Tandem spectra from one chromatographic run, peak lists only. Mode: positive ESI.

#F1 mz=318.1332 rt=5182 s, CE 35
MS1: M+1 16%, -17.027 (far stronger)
Major (40-100%): m/z 300.3264
Moderate (10-40%): m/z 308.7924 / 299.2503 / 291.0539 / 273.2347 / 272.2849 / 259.2093 / 234.0038 / 233.0294 / 232.1760 / 147.1891
Minor (0-10%): m/z 303.1506 / 290.1293 / 282.9240 / 271.2378 / 267.7867 / 264.2992 / 260.2061 / 215.0326 / 182.2172 / 169.1228 / 144.9037 / 118.9081

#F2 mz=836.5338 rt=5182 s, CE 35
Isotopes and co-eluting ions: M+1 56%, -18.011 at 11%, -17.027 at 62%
Major (40-100%): m/z 819.1849 / 801.4147 / 591.3635 / 573.4708 / 313.3596
Moderate (10-40%): m/z 783.4311 / 563.3879 / 541.3207 / 335.2992
Minor (0-10%): m/z 765.4402 / 746.9120 / 681.6970 / 665.4520 / 597.7933 / 593.4772 / 592.5039 / 575.5143 / 562.5563 / 539.3408 / 509.2426 / 489.4037 / 467.3536 / 355.3129 / 353.3251 / 351.2602 / 331.0609 / 317.3519 / 243.2118

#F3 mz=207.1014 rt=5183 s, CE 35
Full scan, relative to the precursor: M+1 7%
Major (40-100%): m/z 176.0876
Moderate (10-40%): m/z 191.9917 / 177.0723 / 175.1083
Minor (0-10%): m/z 179.0177 / 151.1440 / 147.0507

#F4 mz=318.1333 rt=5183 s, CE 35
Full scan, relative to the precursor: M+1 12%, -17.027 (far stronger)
Major (40-100%): m/z 299.3183 / 276.3129 / 272.2766 / 261.1228 / 258.9200 / 244.1678 / 234.1329 / 195.9158 / 186.2063 / 151.9754
Moderate (10-40%): m/z 282.2811 / 264.2841 / 261.9079 / 257.9422 / 256.2435 / 246.7504 / 232.2108 / 219.1702 / 217.1262 / 186.8156 / 183.1646 / 172.2019 / 167.1233 / 163.9740 / 158.0238 / 154.0086 / 121.1058 / 113.1103

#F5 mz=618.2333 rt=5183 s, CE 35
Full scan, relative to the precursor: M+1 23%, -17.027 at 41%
Major (40-100%): m/z 600.4908 / 529.6738 / 522.9852 / 299.0348
Moderate (10-40%): m/z 601.2607 / 599.5959 / 581.7270 / 577.9461 / 558.0434 / 549.6258 / 542.7682 / 526.6152 / 485.1417 / 445.4008 / 433.2365 / 403.2986 / 337.9050 / 318.1486 / 300.2066 / 197.1769
Minor (0-10%): m/z 582.5551 / 572.3212 / 555.0085 / 554.2262 / 551.1393 / 540.1244 / 516.2244 / 486.4059 / 412.2661 / 393.0787 / 349.8543 / 317.1449 / 314.2869 / 313.2756 / 309.1771 / 265.2543

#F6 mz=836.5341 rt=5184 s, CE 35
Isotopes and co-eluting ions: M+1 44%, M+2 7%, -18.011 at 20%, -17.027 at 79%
Major (40-100%): m/z 819.1723 / 591.3126 / 573.4954 / 313.3109
Moderate (10-40%): m/z 801.5777 / 800.9543 / 783.4691 / 563.2556 / 541.3464 / 335.1852
Minor (0-10%): m/z 765.4573 / 747.6205 / 746.9896 / 608.1817 / 593.3026 / 592.4534 / 575.5867 / 574.8215 / 539.3098 / 489.3178 / 467.1772 / 369.3939 / 333.4141 / 261.1501

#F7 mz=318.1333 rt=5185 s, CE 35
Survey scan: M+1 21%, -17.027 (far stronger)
Major (40-100%): m/z 300.2227
Moderate (10-40%): m/z 302.9575 / 290.1816 / 282.3104 / 233.0875 / 230.2173 / 171.9435 / 109.0912
Minor (0-10%): m/z 276.0651 / 274.9431 / 261.0613 / 258.0945 / 257.1039 / 254.0306 / 248.1289 / 216.8947 / 206.1801 / 195.1118 / 193.2477 / 189.1444 / 180.9446 / 164.0572 / 148.1940 / 125.8591 / 114.8806

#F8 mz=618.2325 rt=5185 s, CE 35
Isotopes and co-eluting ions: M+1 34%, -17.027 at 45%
Major (40-100%): m/z 600.6014 / 599.7686 / 582.5377 / 399.3636 / 316.8592 / 307.2852 / 286.3423 / 222.0964
Moderate (10-40%): m/z 583.2216 / 581.3859 / 576.4141 / 569.5390 / 567.2853 / 550.0339 / 548.6705 / 539.8309 / 531.8574 / 519.2186 / 516.5994 / 504.2328 / 502.3047 / 493.8456 / 486.1678 / 445.1904 / 432.4542 / 427.4445 / 388.3078 / 368.0027 / 345.4268 / 341.2125 / 318.3311 / 315.2288 / 257.1151 / 254.8639 / 205.0536 / 184.0065

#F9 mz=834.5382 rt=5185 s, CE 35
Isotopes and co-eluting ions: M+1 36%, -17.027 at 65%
Major (40-100%): m/z 817.5725 / 816.9285 / 799.4648 / 591.3117 / 573.4360 / 539.2855 / 313.3165
Moderate (10-40%): m/z 781.2756 / 745.3650 / 561.3057 / 465.1532 / 335.3221
Minor (0-10%): m/z 765.1106 / 763.5601 / 693.5748 / 681.7565 / 665.6608 / 627.8115 / 615.3079 / 607.9733 / 590.1166 / 543.7298 / 525.2126 / 523.4614 / 507.3581 / 487.3704 / 419.2090 / 415.4720 / 317.3885 / 261.8000 / 261.0772

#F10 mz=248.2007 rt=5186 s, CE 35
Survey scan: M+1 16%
Major (40-100%): m/z 121.9214 / 104.9510

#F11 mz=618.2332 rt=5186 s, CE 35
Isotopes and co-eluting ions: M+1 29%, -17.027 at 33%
Major (40-100%): m/z 600.5873 / 599.2797
Moderate (10-40%): m/z 572.2794 / 540.6223 / 530.2115 / 525.4715 / 516.1110 / 502.1446 / 490.4160 / 489.4110 / 478.4644 / 473.3830 / 469.9894 / 467.7112 / 452.4537 / 428.2703 / 420.4445 / 399.1536 / 393.4542 / 386.3162 / 383.6538 / 293.0737 / 291.1377 / 283.1149 / 277.0456 / 252.2565 / 196.9941 / 186.1924
Minor (0-10%): m/z 614.2945 / 543.4477 / 515.2007 / 457.8295 / 326.3159 / 319.2945 / 311.1703 / 234.2801

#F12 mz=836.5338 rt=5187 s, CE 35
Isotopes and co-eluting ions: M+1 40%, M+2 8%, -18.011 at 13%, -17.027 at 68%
Major (40-100%): m/z 819.3209 / 801.3253 / 591.4659 / 573.4177 / 313.3623
Moderate (10-40%): m/z 818.5359 / 783.4441 / 563.2850 / 541.2585 / 335.2414
Minor (0-10%): m/z 776.8864 / 765.4302 / 747.3831 / 608.4611 / 592.7340 / 575.6313 / 574.0567 / 539.1975 / 491.1212 / 471.3820 / 467.3495 / 453.2316 / 331.3662 / 317.2742 / 271.1681 / 261.2234

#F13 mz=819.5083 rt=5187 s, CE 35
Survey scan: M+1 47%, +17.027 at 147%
Major (40-100%): m/z 801.3863 / 591.3425
Moderate (10-40%): m/z 783.3000 / 573.5779 / 563.3519 / 541.3538 / 313.3900 / 261.1850
Minor (0-10%): m/z 765.3438 / 747.5934 / 681.5632 / 663.7481 / 647.4427 / 593.3111 / 572.9391 / 569.4489 / 545.5554 / 527.2725 / 491.7596 / 489.3979 / 479.3290 / 471.3124 / 467.1431 / 353.2991 / 317.3741

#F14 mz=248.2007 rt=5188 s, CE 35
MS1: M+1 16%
Major (40-100%): m/z 121.9504 / 104.9587

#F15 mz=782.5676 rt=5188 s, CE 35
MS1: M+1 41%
Major (40-100%): m/z 643.6471 / 622.4215 / 503.4235
Moderate (10-40%): m/z 589.6805 / 522.4076 / 521.3495 / 520.5195
Minor (0-10%): m/z 766.4978 / 748.5468 / 742.1274 / 741.3892 / 723.5400 / 714.8904 / 688.3925 / 651.2436 / 604.3823 / 507.2184 / 504.3750 / 502.4639 / 501.7992 / 467.0712 / 407.2786 / 314.0930 / 299.1110 / 295.0873 / 269.8121

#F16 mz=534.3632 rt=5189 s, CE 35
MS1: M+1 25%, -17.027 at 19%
Major (40-100%): m/z 516.3606
Moderate (10-40%): m/z 517.2007 / 499.0734 / 476.9566 / 462.1260 / 460.4370 / 443.8314 / 409.3176 / 392.7616 / 383.4693 / 296.3212 / 283.2813 / 253.1854 / 225.1656 / 213.0404 / 179.0860
Minor (0-10%): m/z 524.9621 / 497.9808 / 488.5216 / 473.0513 / 463.2870 / 438.1673 / 400.4681 / 399.4280 / 368.4211 / 306.8405 / 299.2501 / 267.9327 / 237.0739 / 165.0022 / 155.0459

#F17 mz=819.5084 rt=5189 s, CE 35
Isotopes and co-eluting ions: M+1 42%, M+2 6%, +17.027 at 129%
Major (40-100%): m/z 801.3578 / 591.4142
Moderate (10-40%): m/z 783.5403 / 573.4191 / 563.4216 / 541.2783 / 335.3447 / 313.3177 / 261.1735
Minor (0-10%): m/z 765.3839 / 747.3894 / 593.5190 / 592.3282 / 590.6976 / 575.4432 / 562.7828 / 545.3126 / 517.5538 / 509.3744 / 499.5447 / 491.4351 / 467.2673 / 453.1965 / 435.3189 / 351.2300 / 243.1014

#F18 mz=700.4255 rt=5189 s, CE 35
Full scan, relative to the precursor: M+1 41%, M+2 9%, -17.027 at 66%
Major (40-100%): m/z 503.3779
Moderate (10-40%): m/z 684.6602 / 682.5776 / 664.9474 / 536.3300 / 485.3685 / 423.2918 / 400.4919 / 396.3521 / 287.1025 / 219.1540
Minor (0-10%): m/z 665.7296 / 647.2214 / 632.0414 / 629.5464 / 617.3621 / 610.2895 / 586.2175 / 575.0760 / 562.0706 / 529.3905 / 525.5441 / 516.1005 / 508.2018 / 470.2833 / 467.2894 / 455.2227 / 413.2075 / 411.2407 / 397.6605 / 387.7141 / 383.1144 / 336.6830 / 328.0387 / 289.1888 / 238.8363

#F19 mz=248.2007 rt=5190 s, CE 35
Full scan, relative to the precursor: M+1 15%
Major (40-100%): m/z 122.0124 / 104.9752

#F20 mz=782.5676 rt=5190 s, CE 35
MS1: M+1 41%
Major (40-100%): m/z 622.3481 / 503.3558
Moderate (10-40%): m/z 643.5734 / 601.5562 / 522.5195 / 521.4592 / 520.2897 / 504.3941
Minor (0-10%): m/z 767.2652 / 766.3083 / 728.8480 / 724.8250 / 704.5262 / 686.5479 / 625.1920 / 604.1967 / 575.4605 / 572.4243 / 564.1950 / 558.3194 / 545.0804 / 535.9775 / 535.3403 / 532.9577 / 507.3423 / 502.1365 / 481.9752 / 471.1490 / 451.4969 / 445.4540 / 443.6550 / 397.2864 / 387.3850 / 315.2189

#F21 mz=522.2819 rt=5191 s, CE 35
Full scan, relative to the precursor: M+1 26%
Major (40-100%): m/z 337.2933
Moderate (10-40%): m/z 504.2173

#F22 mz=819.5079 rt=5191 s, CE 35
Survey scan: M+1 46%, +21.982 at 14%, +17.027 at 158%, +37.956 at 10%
Major (40-100%): m/z 801.3987 / 591.4250
Moderate (10-40%): m/z 783.4960 / 573.5369 / 563.2983 / 541.4182 / 335.3137 / 313.3050 / 261.2603
Minor (0-10%): m/z 765.3262 / 747.4471 / 729.5078 / 681.5657 / 663.9005 / 615.4717 / 593.6913 / 592.3632 / 580.8455 / 575.4732 / 569.4527 / 540.6825 / 509.1564 / 491.3483 / 481.1811 / 467.2385 / 325.0370 / 317.3156 / 314.1547 / 299.2351 / 262.1704

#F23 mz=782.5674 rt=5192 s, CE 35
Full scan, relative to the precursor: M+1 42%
Major (40-100%): m/z 643.4282 / 622.5067 / 503.2999
Moderate (10-40%): m/z 766.5311 / 521.4893 / 504.5189 / 502.3556
Minor (0-10%): m/z 762.3155 / 724.4978 / 712.1517 / 695.5693 / 692.8551 / 682.6420 / 625.7625 / 610.7926 / 604.0786 / 601.8274 / 549.4406 / 522.2784 / 520.5463 / 517.7598 / 501.2432 / 481.2780 / 443.2225 / 404.8901 / 263.2991

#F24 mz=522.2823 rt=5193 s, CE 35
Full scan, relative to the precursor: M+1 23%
Major (40-100%): m/z 337.2383
Moderate (10-40%): m/z 504.1916
Minor (0-10%): m/z 503.4628 / 424.2980

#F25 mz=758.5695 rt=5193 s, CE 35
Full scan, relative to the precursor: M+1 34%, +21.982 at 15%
Major (40-100%): m/z 741.3322 / 740.7056 / 704.4186 / 601.6797 / 590.1355 / 583.5392 / 576.2303 / 561.2562 / 542.1788 / 529.4651 / 502.4061 / 496.4529 / 494.3168 / 478.3699 / 460.9472 / 429.1223 / 395.8560 / 361.1661
Moderate (10-40%): m/z 717.6204 / 705.2335 / 700.4420 / 674.2883 / 658.2861 / 650.7563 / 628.2484 / 614.2796 / 599.4522 / 597.7707 / 596.4994 / 579.4172 / 573.4656 / 497.8517 / 408.0910 / 319.3601 / 317.1754 / 283.2381

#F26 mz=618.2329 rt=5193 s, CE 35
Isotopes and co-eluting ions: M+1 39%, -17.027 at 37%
Major (40-100%): m/z 601.6699 / 600.7692 / 559.3943 / 547.3329 / 469.4896 / 381.3403 / 184.0713
Moderate (10-40%): m/z 602.6890 / 585.9744 / 545.2944 / 544.4256 / 531.3828 / 530.5701 / 526.4949 / 517.0892 / 515.6039 / 503.1085 / 499.5059 / 498.7523 / 492.3118 / 425.0273 / 413.4067 / 402.4357 / 391.4760 / 374.2458 / 364.9574 / 355.3308 / 341.1483 / 339.3471 / 318.0565 / 306.8328 / 301.2058 / 295.1779 / 290.1392 / 211.0195 / 199.1098

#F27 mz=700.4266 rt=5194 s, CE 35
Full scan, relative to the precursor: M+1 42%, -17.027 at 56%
Major (40-100%): m/z 682.6499 / 647.3264 / 503.3671 / 485.3854
Moderate (10-40%): m/z 683.4807 / 681.9935 / 664.7814 / 663.9606 / 640.3124 / 629.3880 / 601.7676 / 521.8658 / 429.4299 / 409.0131 / 400.2455 / 396.9148 / 393.3782 / 332.1074 / 307.3252 / 287.2034 / 239.2145
Minor (0-10%): m/z 633.5323 / 602.7823 / 597.2580 / 570.7458 / 524.9761 / 489.0521 / 481.3005 / 474.1454 / 433.4492 / 404.9161 / 391.9100 / 365.2601 / 279.1531 / 271.2104 / 223.2710

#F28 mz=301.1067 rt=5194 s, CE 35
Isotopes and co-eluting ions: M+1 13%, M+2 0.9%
Major (40-100%): m/z 232.9929

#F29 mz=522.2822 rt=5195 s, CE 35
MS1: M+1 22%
Major (40-100%): m/z 337.2720
Moderate (10-40%): m/z 504.1628

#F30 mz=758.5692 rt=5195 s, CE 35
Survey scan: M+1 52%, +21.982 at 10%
Major (40-100%): m/z 740.4333 / 502.4120 / 496.5381
Moderate (10-40%): m/z 754.4949 / 733.1036 / 722.3315 / 714.8834 / 714.2609 / 713.3332 / 646.3043 / 635.4937 / 624.6956 / 603.2294 / 575.5425 / 573.4689 / 570.5787 / 568.3157 / 559.1360 / 536.0981 / 525.2857 / 503.1517 / 499.8716 / 491.0269 / 478.8626 / 459.2810 / 455.2996 / 452.1169 / 447.4910 / 419.3825 / 407.2621 / 371.3612 / 365.9880 / 358.6925 / 290.2134 / 280.9647 / 235.0998

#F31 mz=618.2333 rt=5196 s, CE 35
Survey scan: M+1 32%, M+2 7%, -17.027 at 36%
Major (40-100%): m/z 601.4545 / 600.6655
Moderate (10-40%): m/z 580.9211 / 574.8923 / 558.4094 / 555.1210 / 541.5464 / 531.1616 / 528.2493 / 525.6259 / 520.7402 / 513.6106 / 487.3270 / 483.1234 / 465.5317 / 455.2114 / 427.3571 / 424.9825 / 411.4800 / 409.3022 / 388.0791 / 385.0963 / 367.3883 / 321.1930 / 282.9262 / 279.1038 / 252.2234 / 232.2292
Minor (0-10%): m/z 587.4075 / 521.3447 / 514.6763 / 510.4979 / 479.1077 / 340.1746 / 323.2362 / 286.9282

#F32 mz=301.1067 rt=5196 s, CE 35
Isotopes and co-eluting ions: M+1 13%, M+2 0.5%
Major (40-100%): m/z 232.9900

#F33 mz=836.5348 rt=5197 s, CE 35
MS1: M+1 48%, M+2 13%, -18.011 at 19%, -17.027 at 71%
Major (40-100%): m/z 820.1948 / 802.3180 / 592.5317 / 574.5692 / 314.3542
Moderate (10-40%): m/z 784.4598 / 748.3276 / 591.7248 / 564.3911 / 563.6000 / 542.3317 / 541.2325 / 336.2758 / 335.2527 / 313.3400
Minor (0-10%): m/z 787.2819 / 778.2836 / 774.2556 / 766.6444 / 682.6318 / 665.0521 / 576.7462 / 575.8276 / 573.3571 / 562.1942 / 558.6652 / 540.4962 / 539.3156 / 527.2401 / 490.2648 / 489.2990 / 468.3393 / 467.0826 / 426.0727 / 317.3079 / 261.1504

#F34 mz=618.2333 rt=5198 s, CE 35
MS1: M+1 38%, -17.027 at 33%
Major (40-100%): m/z 602.4936 / 601.5923 / 600.7457 / 589.0164 / 559.5060 / 421.3328
Moderate (10-40%): m/z 573.1758 / 558.5294 / 557.5062 / 555.4598 / 553.3113 / 541.4630 / 525.8177 / 501.2072 / 498.9936 / 468.7397 / 435.3026 / 433.1133 / 414.2131 / 399.0444 / 383.3176 / 368.9896 / 365.2687 / 363.3250 / 345.3034 / 341.2096 / 338.0042 / 332.2898 / 328.9114 / 319.0577 / 313.3849 / 263.2095 / 254.1107 / 243.1008 / 232.2161 / 226.0764

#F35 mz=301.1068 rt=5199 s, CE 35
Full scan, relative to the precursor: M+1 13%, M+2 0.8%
Major (40-100%): m/z 233.0482

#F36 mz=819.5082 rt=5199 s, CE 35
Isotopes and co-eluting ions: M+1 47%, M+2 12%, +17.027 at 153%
Major (40-100%): m/z 802.4112 / 761.4163 / 592.4248
Moderate (10-40%): m/z 748.4393 / 591.2562 / 574.5025 / 564.4732 / 542.2889 / 313.3341
Minor (0-10%): m/z 784.5354 / 776.6004 / 682.2833 / 664.4513 / 637.2897 / 616.4633 / 594.5154 / 573.4734 / 563.2950 / 545.7687 / 541.2220 / 540.1447 / 518.1384 / 490.0997 / 468.5659 / 467.8171 / 417.4402 / 391.0366 / 364.4177 / 336.3051 / 261.2900

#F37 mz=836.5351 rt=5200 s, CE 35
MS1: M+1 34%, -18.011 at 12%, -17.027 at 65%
Major (40-100%): m/z 820.2944 / 802.3063 / 592.3112 / 574.5520 / 335.2950 / 313.3361
Moderate (10-40%): m/z 819.6769 / 784.4070 / 591.7090 / 573.5986 / 564.1902 / 563.3321 / 542.4033 / 541.2023 / 336.2341 / 314.2910 / 262.1989
Minor (0-10%): m/z 801.5537 / 766.5540 / 748.3871 / 707.5353 / 682.6784 / 674.4413 / 616.4932 / 610.4656 / 606.3709 / 593.3320 / 576.3937 / 539.0635 / 468.3594 / 467.2408 / 436.1297 / 428.3588 / 332.3552 / 311.0582 / 261.2605

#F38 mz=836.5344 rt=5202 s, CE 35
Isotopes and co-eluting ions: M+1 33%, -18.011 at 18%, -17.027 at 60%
Major (40-100%): m/z 820.0622 / 802.3544 / 592.5322 / 574.6066 / 313.3288
Moderate (10-40%): m/z 820.6981 / 784.5945 / 766.4201 / 591.7796 / 576.6684 / 573.6252 / 564.3383 / 563.3644 / 542.1981 / 541.2719 / 336.3661 / 335.3295 / 314.3824
Minor (0-10%): m/z 748.5562 / 691.9322 / 681.2502 / 666.4246 / 616.3235 / 611.4728 / 609.2907 / 590.9347 / 565.0052 / 539.2050 / 426.9899 / 382.2674 / 353.9661 / 337.0691 / 318.2775 / 317.2427 / 262.1149 / 261.1994

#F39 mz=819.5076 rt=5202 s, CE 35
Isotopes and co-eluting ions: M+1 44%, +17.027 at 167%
Major (40-100%): m/z 761.4226 / 592.3447
Moderate (10-40%): m/z 802.7215 / 802.0309 / 591.3119 / 574.6099 / 563.3393
Minor (0-10%): m/z 784.3618 / 774.6137 / 766.4224 / 748.9544 / 748.3346 / 722.6676 / 637.3356 / 616.4389 / 594.5727 / 593.0758 / 573.6454 / 564.3631 / 550.4387 / 546.4233 / 542.3917 / 541.4364 / 508.2892 / 454.3679 / 370.2547 / 343.1425 / 336.3404 / 314.2598 / 300.3009 / 261.3179

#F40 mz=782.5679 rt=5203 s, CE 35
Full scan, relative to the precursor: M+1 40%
Major (40-100%): m/z 520.4239 / 502.3479
Moderate (10-40%): m/z 599.3749
Minor (0-10%): m/z 722.5706 / 669.6609 / 618.9389 / 597.4083 / 357.4075 / 313.3668 / 288.0573

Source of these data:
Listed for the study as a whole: Petroselinum crispum, blank sample
MS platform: LTQ-FT (Thermo Fisher Scientific)
Sample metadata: treatment: greenhouse grown, 34S labeled; cultivar: Paramount; tissue: shoot
Dataset: LC-MS analysis of parsley
